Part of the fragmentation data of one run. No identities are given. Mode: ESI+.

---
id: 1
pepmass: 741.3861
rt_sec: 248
mz: [110.075,120.083,129.101,140.111,156.076,164.071,182.080,201.088,201.119,210.113,223.143,228.132,229.156,231.174,245.121,249.120,255.105,256.164,260.118,273.118,295.089,321.178,373.183,394.176,409.086,418.157,418.190,439.248,442.150,503.266,512.185,558.152,738.316,739.255,739.316,741.386]
h: [2,3,2,2,2,5,9,4,2,2,2,2,2,2,2,2,2,2,2,2,2,4,2,2,2,2,2,2,2,3,2,2,3,3,2,100]

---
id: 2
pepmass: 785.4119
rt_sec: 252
mz: [129.103,130.087,133.085,134.094,141.103,173.133,177.112,179.117,180.099,182.081,196.095,212.092,212.139,215.108,228.145,231.111,254.080,278.140,284.173,303.157,323.125,338.187,379.120,382.149,451.200,470.154,496.214,551.188,552.295,629.245,671.333,781.452,782.350,782.452,783.416,785.412]
h: [1,1,1,1,1,1,1,1,1,1,1,1,1,1,1,1,1,1,1,1,1,1,1,1,1,1,1,1,1,1,1,1,1,1,1,100]

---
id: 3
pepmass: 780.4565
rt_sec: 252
mz: [99.043,111.045,129.057,133.086,137.058,155.070,173.079,175.096,177.112,180.105,182.082,200.098,212.106,221.137,239.147,243.124,261.135,279.087,288.147,305.159,309.189,331.174,340.071,349.184,353.205,375.197,393.204,419.239,437.231,463.238,473.206,569.311,763.428,764.426,765.430,780.457]
h: [15,29,22,100,17,44,16,21,62,32,14,13,12,19,16,24,13,13,13,14,14,23,12,15,14,14,13,13,14,13,13,15,40,26,18,38]

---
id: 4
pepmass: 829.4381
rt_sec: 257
mz: [129.102,135.043,135.088,169.056,177.114,182.085,189.084,211.093,211.141,212.099,235.107,283.086,283.181,287.150,291.164,314.164,317.148,321.102,333.145,359.133,373.135,432.198,471.168,486.165,515.302,526.293,538.132,559.719,597.174,644.015,653.288,809.480,825.492,826.345,827.483,829.438]
h: [1,1,1,1,1,1,1,2,1,1,1,1,1,1,1,1,1,1,1,1,1,1,1,1,1,1,1,1,1,1,1,1,1,1,1,100]

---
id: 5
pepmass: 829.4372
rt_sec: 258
mz: [129.103,133.085,156.076,163.040,180.099,182.086,189.083,201.123,211.095,215.138,227.114,229.120,272.153,292.175,294.191,299.094,305.182,311.146,319.163,343.170,350.086,357.212,359.168,361.165,375.106,389.162,407.191,429.188,477.218,497.174,579.281,644.020,655.176,826.312,827.315,829.436]
h: [1,1,2,1,2,2,2,2,2,2,1,1,2,1,2,2,2,2,2,2,2,2,2,2,1,2,1,2,2,2,2,2,2,2,2,100]

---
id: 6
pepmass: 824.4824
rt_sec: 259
mz: [99.044,111.042,126.089,129.054,133.086,134.086,155.070,156.074,163.038,164.066,175.097,177.113,180.098,199.098,201.122,221.137,239.143,243.118,261.130,274.142,283.169,287.144,301.117,309.181,314.157,343.154,352.190,419.222,462.199,518.236,647.269,807.456,821.300,822.352,822.395,824.482]
h: [22,18,16,14,100,23,27,16,15,17,21,51,19,19,16,18,16,19,19,14,20,22,15,18,16,15,16,14,15,16,15,40,14,16,18,36]

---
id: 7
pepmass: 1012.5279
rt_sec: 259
mz: [203.107,312.172,314.170,357.157,401.157,409.202,413.133,430.150,440.203,446.168,457.260,484.211,511.193,512.193,514.251,529.280,585.288,592.233,614.314,630.197,642.306,667.218,685.350,695.327,696.312,698.386,713.341,715.331,727.367,781.396,798.422,826.424,827.432,994.537,1010.488,1012.540]
h: [21,21,25,26,32,26,44,37,20,23,24,35,23,50,34,22,41,24,26,25,26,21,29,24,40,22,56,27,23,22,27,75,53,23,24,100]

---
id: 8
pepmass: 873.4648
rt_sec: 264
mz: [116.077,141.062,155.086,156.072,164.071,166.058,180.103,182.082,186.086,195.068,213.124,223.111,229.157,251.141,258.118,272.138,276.102,295.166,304.094,309.147,330.176,377.181,431.200,439.209,443.182,454.189,515.210,518.207,536.230,569.263,573.217,662.347,731.281,870.267,871.292,873.462]
h: [2,2,2,3,3,3,4,7,2,3,2,3,2,2,3,2,5,2,3,2,3,3,2,3,2,2,2,2,3,2,3,2,3,2,2,100]

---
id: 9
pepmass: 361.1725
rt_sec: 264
mz: [105.071,120.081,127.058,143.083,152.077,165.051,166.084,170.059,171.064,177.059,180.096,181.105,188.053,189.098,198.092,202.085,204.063,205.069,206.113,214.124,219.121,227.108,238.090,255.107,261.127,272.084,272.188,273.120,278.139,279.098,294.168,297.125,302.136,341.165,359.197,361.171]
h: [15,23,14,15,20,17,15,43,15,17,19,19,14,16,15,25,62,34,19,16,14,19,15,20,18,13,15,40,14,17,14,14,16,17,14,100]

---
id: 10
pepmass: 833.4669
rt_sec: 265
mz: [129.102,133.085,152.070,164.068,166.087,170.054,173.131,180.101,182.079,187.104,200.134,215.139,244.093,275.111,280.181,301.151,325.108,330.167,345.139,398.167,424.211,458.218,480.129,493.247,505.122,507.181,518.195,585.251,628.306,827.017,829.453,830.324,830.431,831.399,831.434,833.468]
h: [3,2,2,3,3,2,2,4,6,2,2,3,3,2,2,2,2,3,3,3,2,2,2,2,2,3,2,3,2,2,3,2,5,4,3,100]

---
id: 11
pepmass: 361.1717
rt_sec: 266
mz: [110.074,120.080,126.093,136.073,147.097,160.072,164.067,172.112,175.124,177.055,188.064,202.087,204.064,206.117,207.118,211.142,213.132,215.080,220.093,235.108,238.103,241.098,242.118,247.148,249.127,273.078,273.119,277.191,285.177,315.136,322.197,341.168,342.179,359.160,359.236,361.174]
h: [24,25,23,27,16,17,26,16,16,22,17,16,55,21,21,21,30,19,21,26,17,25,27,25,20,18,16,16,16,17,16,17,16,18,19,100]

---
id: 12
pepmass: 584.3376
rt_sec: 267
mz: [116.069,126.090,137.060,164.067,166.084,167.067,168.104,180.103,183.068,187.107,202.086,206.080,215.136,229.122,229.156,245.092,246.079,272.097,274.103,275.100,287.138,288.124,290.128,291.144,293.146,305.185,326.159,329.141,364.121,367.143,429.166,455.212,456.241,458.216,476.002,582.234]
h: [29,30,25,23,66,29,25,79,23,100,42,28,25,25,53,26,23,28,26,26,24,40,28,29,28,34,30,24,29,27,26,26,44,23,26,36]

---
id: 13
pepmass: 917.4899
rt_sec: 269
mz: [120.083,126.089,129.101,147.110,180.101,190.087,194.117,229.111,230.111,257.088,258.096,275.083,301.150,305.189,306.196,324.176,337.137,380.156,414.127,427.136,465.163,467.187,475.170,484.144,514.260,541.072,563.206,580.222,611.278,654.297,860.190,902.424,914.325,914.371,915.413,917.486]
h: [6,5,6,5,6,5,5,6,5,5,5,5,5,6,5,5,5,5,5,6,8,5,5,5,5,5,5,5,5,5,5,5,5,5,5,100]

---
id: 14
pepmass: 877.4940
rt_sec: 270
mz: [109.027,129.103,132.105,133.067,136.075,166.087,180.101,182.076,215.141,229.113,229.149,234.088,240.122,276.109,305.186,306.187,329.132,358.197,364.140,374.195,467.198,486.229,501.233,541.160,543.284,558.242,579.240,629.250,773.260,773.328,858.326,873.464,874.315,874.480,875.385,877.495]
h: [4,4,4,5,4,6,13,5,5,4,7,4,4,8,9,6,4,5,4,4,4,4,4,4,4,4,5,5,4,5,4,5,4,5,5,100]

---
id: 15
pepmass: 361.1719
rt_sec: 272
mz: [107.053,109.098,120.079,133.104,136.075,145.099,148.074,160.110,166.086,170.059,174.090,180.103,184.078,194.121,195.122,196.083,204.063,208.128,209.091,211.086,220.132,221.091,221.135,233.149,237.158,238.105,238.149,252.133,256.138,267.085,285.199,329.144,344.173,345.214,359.163,361.173]
h: [21,17,21,19,21,18,24,21,25,24,18,27,20,31,19,18,71,16,25,16,100,20,22,20,17,27,16,21,26,22,19,16,18,19,24,65]

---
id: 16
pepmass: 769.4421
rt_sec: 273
mz: [110.074,129.101,164.070,168.101,173.129,180.101,181.104,182.079,187.106,253.185,286.138,287.144,298.211,299.208,300.189,305.185,306.190,317.145,329.183,354.200,357.176,358.182,399.222,425.242,442.265,443.271,452.247,467.278,470.258,471.262,472.201,473.207,583.340,584.347,766.367,767.351]
h: [19,19,18,28,17,54,20,27,49,16,100,26,26,16,21,30,23,23,20,20,88,22,62,16,26,17,19,19,100,31,21,32,61,27,31,30]

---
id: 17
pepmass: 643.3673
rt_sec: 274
mz: [108.081,124.079,138.092,166.086,168.101,180.101,181.104,245.164,246.166,305.185,306.188,307.189,468.253]
h: [3,2,7,16,5,49,7,12,3,100,18,4,2]

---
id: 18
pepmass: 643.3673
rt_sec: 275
mz: [108.083,138.091,166.086,168.102,180.102,181.104,182.082,245.165,246.167,305.185,306.188,307.190]
h: [2,7,22,7,56,7,4,13,4,100,17,4]

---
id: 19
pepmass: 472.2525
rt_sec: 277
mz: [102.070,120.081,136.077,166.087,168.076,168.099,171.077,175.122,180.103,210.115,229.146,243.133,245.127,271.096,271.160,272.133,281.088,285.124,287.132,288.156,290.161,301.165,303.176,315.101,318.141,322.139,328.186,329.153,345.142,345.180,346.179,347.169,348.171,470.193,470.256,472.250]
h: [4,6,4,6,8,4,4,5,15,4,5,5,5,4,4,4,5,4,4,5,4,16,4,4,5,4,4,5,4,27,8,100,34,5,6,34]

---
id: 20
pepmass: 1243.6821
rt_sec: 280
mz: [133.082,136.074,167.101,181.050,182.084,276.111,305.182,374.228,377.139,377.173,390.165,458.182,501.251,502.304,519.750,528.150,535.215,547.131,557.710,584.148,606.198,640.263,647.258,725.452,757.410,759.286,787.182,811.444,817.709,932.820,1085.520,1109.419,1190.385,1239.684,1240.475,1243.685]
h: [6,6,4,5,4,5,7,4,5,5,6,5,6,4,4,4,4,5,4,6,5,6,8,5,4,4,5,5,4,4,4,4,4,7,6,100]

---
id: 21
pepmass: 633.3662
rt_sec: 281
mz: [111.045,132.101,133.086,136.073,155.072,156.076,166.088,168.100,175.093,177.111,180.102,181.109,195.122,199.097,239.148,243.123,287.145,305.185,306.190,307.164,331.171,343.164,344.170,345.174,375.201,391.185,466.233,467.240,468.246,469.256,479.178,510.223,511.221,630.332,630.830,631.320]
h: [5,5,21,4,4,4,4,6,6,9,17,4,4,5,4,4,4,6,6,4,4,100,27,6,6,4,6,5,5,6,6,10,6,8,8,5]

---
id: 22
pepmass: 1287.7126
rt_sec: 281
mz: [101.106,131.068,133.083,177.108,180.101,187.108,218.148,242.152,243.117,305.186,323.187,357.182,358.193,375.211,419.215,423.171,450.116,508.168,525.268,543.119,614.208,614.721,640.282,773.333,773.354,776.331,800.212,817.282,889.377,926.309,955.273,1087.593,1213.437,1267.736,1283.748,1287.711]
h: [2,2,4,3,2,3,2,3,2,4,2,3,2,3,2,2,2,2,3,3,2,2,3,3,2,3,2,2,2,2,3,2,3,2,4,100]

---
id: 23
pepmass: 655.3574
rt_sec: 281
mz: [110.067,111.044,133.088,137.059,180.100,245.132,261.128,269.133,286.137,293.150,303.171,305.185,331.167,343.158,344.168,349.129,359.161,360.161,375.192,393.205,437.229,456.245,475.171,481.257,484.242,485.248,510.219,511.219,515.214,525.282,635.307,652.343,652.842,653.342,653.839,655.352]
h: [5,7,11,6,13,10,6,6,9,9,9,9,7,6,5,5,7,6,7,7,7,6,6,6,6,16,11,8,6,6,10,21,21,24,9,100]

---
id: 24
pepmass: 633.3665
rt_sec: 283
mz: [111.047,116.070,126.092,131.072,133.087,166.086,175.092,180.100,187.104,194.118,201.120,205.084,229.157,241.131,243.123,258.160,283.143,289.150,295.100,305.184,342.154,343.165,344.171,345.169,373.173,387.169,466.227,467.238,468.244,469.255,479.183,511.230,512.238,630.327,630.824,631.325]
h: [4,4,5,3,14,4,3,13,4,3,3,3,3,3,3,3,3,3,3,5,4,100,91,5,4,3,3,4,4,36,7,6,26,4,4,6]

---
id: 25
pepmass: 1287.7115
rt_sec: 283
mz: [133.085,163.042,177.117,180.100,199.101,222.141,235.101,293.178,305.192,307.158,355.124,393.153,423.212,427.172,448.235,477.262,508.177,534.167,536.162,574.218,580.218,582.250,603.259,608.167,637.320,643.189,645.276,659.217,662.369,738.233,777.301,881.326,907.304,921.325,1171.026,1287.715]
h: [8,3,5,4,3,4,4,4,4,3,3,4,3,3,3,3,3,3,3,3,3,3,3,3,3,4,3,3,3,3,3,3,4,3,3,100]

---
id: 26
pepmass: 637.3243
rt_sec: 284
mz: [271.144,343.166,344.174,345.176,346.178,468.248,469.256,470.261,512.239,513.241,637.324]
h: [2,56,100,31,3,3,25,8,18,5,47]

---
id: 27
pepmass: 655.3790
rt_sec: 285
mz: [111.044,130.067,131.070,133.088,134.089,136.071,137.059,155.072,173.075,177.112,180.103,187.074,199.094,239.148,245.157,263.139,267.134,287.147,303.172,305.183,329.061,330.065,331.168,344.172,362.159,466.108,485.247,510.222,512.234,595.189,596.193,637.329,652.347,652.844,653.237,653.335]
h: [15,15,22,100,16,16,28,22,14,39,55,14,25,14,14,14,29,15,18,35,23,19,23,40,15,31,16,22,18,38,15,17,40,36,18,21]

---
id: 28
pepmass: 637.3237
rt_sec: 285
mz: [343.166,344.174,345.176,346.177,468.248,469.256,470.259,512.238,513.242,637.323]
h: [42,100,22,3,2,17,5,13,3,41]

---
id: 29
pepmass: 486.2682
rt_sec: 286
mz: [180.101,182.090,196.107,301.163,343.176,344.176,345.142,361.186,362.189,363.191,484.298,486.269]
h: [2,3,2,2,8,3,6,100,20,3,2,31]

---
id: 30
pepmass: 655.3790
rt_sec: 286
mz: [113.060,120.082,126.089,133.086,137.062,155.074,166.086,175.098,177.109,180.101,182.081,203.110,207.102,210.112,221.135,229.096,269.148,287.152,289.145,305.183,329.063,344.170,349.188,359.153,375.193,470.219,482.221,510.224,595.195,596.193,635.303,637.317,652.335,652.841,653.251,653.341]
h: [23,27,18,100,20,20,20,21,37,64,21,18,27,23,19,21,30,20,20,18,24,31,29,25,20,22,20,25,50,19,19,20,30,30,20,24]

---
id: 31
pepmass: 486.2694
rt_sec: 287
mz: [178.096,180.102,182.091,196.108,343.176,345.142,359.196,360.181,361.187,362.189,363.191,484.292,486.269]
h: [2,3,4,3,10,5,3,2,100,18,3,3,23]

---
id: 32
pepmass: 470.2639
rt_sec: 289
mz: [124.077,126.091,152.070,156.076,166.086,178.086,180.102,194.081,271.143,272.149,285.159,286.165,327.168,344.171,345.180,346.183,347.184,470.264]
h: [2,3,3,2,17,3,6,3,3,3,10,2,3,12,100,20,4,41]

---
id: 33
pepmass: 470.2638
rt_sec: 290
mz: [109.087,110.072,124.076,126.091,137.062,152.070,156.079,166.086,167.093,178.088,179.088,180.102,181.103,182.093,194.082,213.142,271.145,272.151,273.153,277.093,285.159,286.159,301.152,303.168,344.171,345.179,346.182,347.179,468.237,468.307,470.262]
h: [2,5,4,8,3,3,4,21,3,7,3,11,3,2,2,4,3,4,2,2,7,3,3,4,15,100,22,7,3,5,47]

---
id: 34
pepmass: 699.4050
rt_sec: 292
mz: [120.083,126.088,133.087,136.075,146.063,155.069,159.092,168.105,177.113,180.099,195.127,199.098,230.125,231.100,239.146,243.122,261.127,263.142,286.134,287.144,323.141,344.172,365.186,371.231,395.183,403.181,495.233,526.283,547.256,614.338,681.346,696.361,696.871,697.324,697.372,697.874]
h: [20,18,100,21,21,37,34,22,48,55,23,23,18,22,22,20,23,20,22,22,22,19,20,21,18,23,21,18,24,19,26,38,28,24,45,20]

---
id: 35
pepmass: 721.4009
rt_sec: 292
mz: [133.085,134.089,136.076,137.062,155.072,157.083,168.101,177.113,180.102,185.123,199.095,217.105,221.135,239.150,287.143,293.192,303.164,305.149,305.172,306.192,343.164,349.189,350.190,376.208,393.209,428.147,437.236,463.253,481.264,525.292,569.306,593.325,685.258,718.380,718.882,719.382]
h: [100,17,17,16,12,15,19,65,34,15,17,14,14,13,15,14,12,16,13,12,15,15,12,14,14,15,13,16,18,15,17,12,12,92,33,28]

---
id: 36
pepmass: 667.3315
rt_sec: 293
mz: [108.080,136.071,166.090,168.102,171.114,178.085,180.101,196.099,206.114,275.173,301.153,303.169,305.184,316.127,321.182,343.159,344.163,345.145,345.173,347.153,348.203,373.173,377.152,466.229,467.236,468.244,499.264,500.265,510.220,511.219,622.031,635.304,636.303,637.296,664.313,665.317]
h: [20,18,22,28,16,18,31,16,17,23,24,48,17,16,28,65,41,19,20,31,16,52,16,92,81,49,63,22,87,26,51,100,32,18,18,19]

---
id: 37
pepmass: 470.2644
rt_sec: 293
mz: [126.092,156.076,166.087,178.086,180.101,194.082,272.150,285.159,303.171,344.171,345.181,346.183,347.184,470.264]
h: [4,2,11,2,5,2,2,5,3,6,100,21,3,51]

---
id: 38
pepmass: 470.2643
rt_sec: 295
mz: [110.071,126.092,156.076,166.086,178.086,180.102,194.081,271.144,272.150,285.158,286.158,303.171,344.172,345.180,346.182,347.180,468.303,470.263]
h: [3,3,4,11,2,7,3,2,3,5,2,2,6,100,20,3,4,54]

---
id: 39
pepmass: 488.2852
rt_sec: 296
mz: [110.072,168.102,178.097,179.099,180.101,184.108,196.108,197.110,198.116,345.142,346.144,361.188,365.183,474.355,486.270,488.285]
h: [5,3,26,5,10,7,100,12,3,15,4,5,3,8,2,25]

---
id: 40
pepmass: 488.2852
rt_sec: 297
mz: [110.072,120.082,168.103,178.097,179.101,180.101,184.108,196.108,197.111,273.122,333.145,345.143,346.144,361.185,474.355,486.267,488.285]
h: [6,2,4,24,3,10,6,100,8,2,2,14,6,4,12,2,18]

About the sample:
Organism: Homo sapiens
Mass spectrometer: maXis
Method: aqueous extract, maXis
Material: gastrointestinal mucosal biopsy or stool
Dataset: Human dataset
Tags: Human, Gastrointestinal tract
